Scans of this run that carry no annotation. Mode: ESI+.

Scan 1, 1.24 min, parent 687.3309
86.099:17; 183.150:23; 185.091:57; 196.061:18; 211.145:13; 213.089:100; 215.116:10; 226.079:15; 234.110:17; 242.149:21; 243.109:17; 298.175:15; 308.161:24; 310.104:12; 326.173:73; 327.131:40; 327.177:20; 328.113:32; 339.203:19; 343.196:20; 344.157:60; 345.142:26; 362.168:54; 363.169:13; 436.219:14; 453.237:11; 454.230:84; 455.233:18; 475.258:10; 568.269:28; 569.265:14; 572.308:12; 669.329:10; 670.310:34; 671.311:12; 687.328:89

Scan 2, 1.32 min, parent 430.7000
70.067:10; 86.098:15; 102.054:6; 110.073:32; 126.055:14; 136.076:100; 137.079:11; 138.077:5; 143.119:8; 144.069:7; 150.059:6; 154.050:11; 167.092:8; 170.090:5; 171.076:7; 178.135:6; 183.110:7; 187.110:9; 189.089:44; 195.087:21; 201.091:5; 201.126:10; 216.095:5; 217.084:41; 217.156:8; 224.115:6; 234.103:5; 245.089:9; 252.111:21; 309.131:15; 316.155:5; 337.200:9; 352.176:10; 380.164:7; 394.221:6; 422.211:6

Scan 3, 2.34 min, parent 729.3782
115.087:6; 198.124:15; 217.120:23; 226.119:100; 227.122:12; 228.133:3; 297.192:5; 318.167:6; 325.188:59; 326.190:10; 369.178:3; 379.161:8; 394.210:12; 396.189:5; 398.204:4; 412.220:18; 413.224:4; 414.200:4; 468.248:4; 477.246:18; 478.240:7; 485.275:7; 495.257:35; 496.258:10; 504.267:3; 513.267:41; 514.270:12; 693.358:4; 729.378:80

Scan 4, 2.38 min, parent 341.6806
70.067:4; 86.098:22; 102.055:3; 110.072:100; 111.072:5; 129.103:4; 141.066:3; 156.077:4; 176.084:4; 181.108:3; 207.091:9; 221.105:10; 235.085:4; 249.096:6; 252.109:4; 253.094:6; 267.111:5; 288.110:4; 289.093:3; 306.120:9; 324.129:11

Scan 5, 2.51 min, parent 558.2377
70.067:10; 104.054:6; 110.072:18; 136.077:3; 154.051:3; 171.077:4; 187.109:100; 188.111:10; 189.088:17; 217.082:21; 221.106:3; 249.100:4; 253.094:18; 267.109:7; 316.152:6; 336.131:7; 354.142:7; 364.125:4; 366.177:4; 382.137:9; 465.175:4; 481.205:6; 483.187:4; 554.257:7

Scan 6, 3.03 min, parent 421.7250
70.067:9; 86.098:4; 91.056:8; 119.050:16; 120.083:8; 124.088:88; 125.091:6; 136.076:100; 137.078:9; 147.045:8; 159.093:3; 169.133:3; 180.078:5; 183.151:16; 209.103:10; 211.144:6; 215.140:3; 227.115:5; 229.155:8; 232.136:7; 235.119:11; 246.134:6; 253.129:8; 263.114:8; 264.099:7; 281.124:20; 282.131:4; 309.121:3; 338.148:3; 340.197:38; 340.696:4; 341.202:5; 376.198:3; 394.209:8

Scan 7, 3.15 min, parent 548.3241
70.068:16; 86.098:57; 120.083:36; 129.102:22; 132.101:22; 141.101:17; 145.098:27; 147.112:17; 159.091:27; 173.092:38; 183.148:29; 187.145:18; 197.128:38; 199.181:78; 201.124:27; 203.104:47; 211.145:41; 215.140:67; 217.084:17; 227.172:31; 231.099:45; 241.092:16; 243.133:23; 244.167:100; 245.171:17; 297.189:18; 302.137:36; 313.190:17; 325.187:64; 326.173:29; 334.137:19; 341.186:28; 341.216:18; 351.205:18; 358.212:34; 396.223:18

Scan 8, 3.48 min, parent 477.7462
70.066:4; 72.083:3; 84.083:4; 86.098:9; 110.075:4; 120.082:100; 121.085:7; 129.103:4; 130.065:4; 130.091:3; 132.080:7; 136.074:7; 143.119:3; 147.112:5; 157.097:4; 159.093:41; 160.092:4; 170.062:4; 187.085:3; 187.147:7; 197.130:4; 219.149:7; 220.157:4; 229.095:4; 229.155:37; 230.157:4; 256.111:3; 267.151:16; 328.161:3; 333.190:6

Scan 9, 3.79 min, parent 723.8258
110.073:46; 120.083:52; 136.076:47; 166.061:14; 195.088:11; 207.126:31; 225.099:15; 229.155:12; 235.120:58; 237.124:16; 382.186:11; 390.677:16; 400.160:14; 410.689:12; 434.193:19; 439.198:19; 469.711:18; 473.716:11; 482.718:19; 483.221:19; 497.213:27; 509.231:14; 511.229:23; 511.727:17; 518.232:14; 559.755:46; 560.260:29; 568.758:39; 569.265:19; 641.293:14; 641.780:13; 650.292:17; 650.794:12; 710.333:18; 715.319:14; 723.825:100

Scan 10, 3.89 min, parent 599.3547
70.068:5; 126.023:17; 159.092:10; 159.115:5; 169.098:11; 185.132:6; 187.088:6; 199.150:7; 208.063:11; 209.135:8; 213.166:5; 227.145:13; 227.178:10; 228.149:7; 229.155:64; 230.159:9; 241.197:6; 243.170:6; 255.148:9; 272.176:39; 300.176:12; 301.174:8; 319.241:17; 337.253:53; 338.258:21; 339.261:5; 368.187:5; 462.268:100; 463.272:59; 464.271:16; 480.277:10; 481.280:6; 555.251:9; 556.255:5; 573.256:12; 574.258:8

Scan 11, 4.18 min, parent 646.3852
86.096:4; 141.103:4; 155.081:12; 159.085:4; 169.099:5; 199.182:14; 215.140:100; 216.144:10; 227.176:18; 229.155:4; 240.172:4; 245.134:4; 268.169:11; 286.176:9; 301.115:6; 337.192:3; 382.204:12; 400.183:6; 414.203:3; 438.162:5; 451.233:6; 479.223:5; 480.221:4; 494.349:3; 497.237:11; 551.247:4; 554.246:4; 568.274:13; 569.270:3; 639.346:5

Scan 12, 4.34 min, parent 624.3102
247.112:6; 477.992:5; 540.006:13; 558.016:4; 622.029:100

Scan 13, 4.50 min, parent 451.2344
110.072:7; 121.102:4; 139.114:5; 149.097:100; 150.098:14; 156.077:8; 406.307:7

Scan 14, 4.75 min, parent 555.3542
135.116:12; 147.117:7; 149.134:9; 161.131:9; 162.139:5; 163.150:8; 175.151:13; 201.163:8; 207.139:5; 215.181:6; 221.154:7; 243.210:6; 247.168:9; 261.181:5; 275.202:10; 289.213:5; 291.062:4; 357.279:100; 358.283:27; 359.288:5

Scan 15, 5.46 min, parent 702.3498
126.022:7; 165.092:100; 166.095:12; 374.238:34; 375.240:5; 508.306:6; 526.316:4; 527.325:4; 644.009:4

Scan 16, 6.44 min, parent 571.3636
175.076:9; 216.079:15; 217.086:100; 218.091:13; 247.097:49; 248.100:7; 273.075:4; 291.087:36; 292.095:7; 496.357:40; 497.361:14

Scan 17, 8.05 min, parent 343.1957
135.114:3; 205.057:3; 263.097:3; 343.196:100

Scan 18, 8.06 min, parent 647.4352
343.196:100; 344.198:29; 345.200:5; 345.238:8; 347.190:3; 361.204:19; 362.210:6

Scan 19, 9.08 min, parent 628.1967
73.047:5; 149.046:3; 167.056:5; 207.032:5; 223.065:46; 224.065:15; 225.044:13; 226.047:4; 266.998:16; 268.001:5; 281.053:18; 282.052:5; 285.010:39; 286.010:7; 287.004:5; 297.084:8; 299.063:30; 300.064:8; 301.061:5; 341.022:9; 355.070:100; 356.073:30; 357.071:17; 358.069:6; 359.030:21; 360.031:5; 371.103:19; 372.102:7; 373.092:4; 429.086:6; 431.085:3; 445.133:3; 625.031:4

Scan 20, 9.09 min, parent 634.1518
224.062:14; 225.056:9; 227.044:10; 356.070:7; 357.070:16; 358.070:16; 359.060:10; 634.152:100

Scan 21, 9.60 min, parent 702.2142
73.048:5; 149.045:6; 167.057:7; 207.035:9; 223.065:35; 224.065:12; 225.044:11; 266.999:10; 268.001:5; 281.050:24; 282.051:5; 285.012:31; 297.080:8; 299.064:45; 300.062:10; 341.019:17; 342.017:5; 355.071:100; 356.070:30; 357.074:15; 358.061:5; 359.028:40; 360.028:11; 361.028:9; 371.102:23; 372.100:12; 373.101:10; 429.088:31; 430.087:7; 431.092:7; 445.124:7

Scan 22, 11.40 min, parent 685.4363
685.435:100

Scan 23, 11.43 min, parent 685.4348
685.436:100

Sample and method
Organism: Mus musculus
MS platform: impact
Method: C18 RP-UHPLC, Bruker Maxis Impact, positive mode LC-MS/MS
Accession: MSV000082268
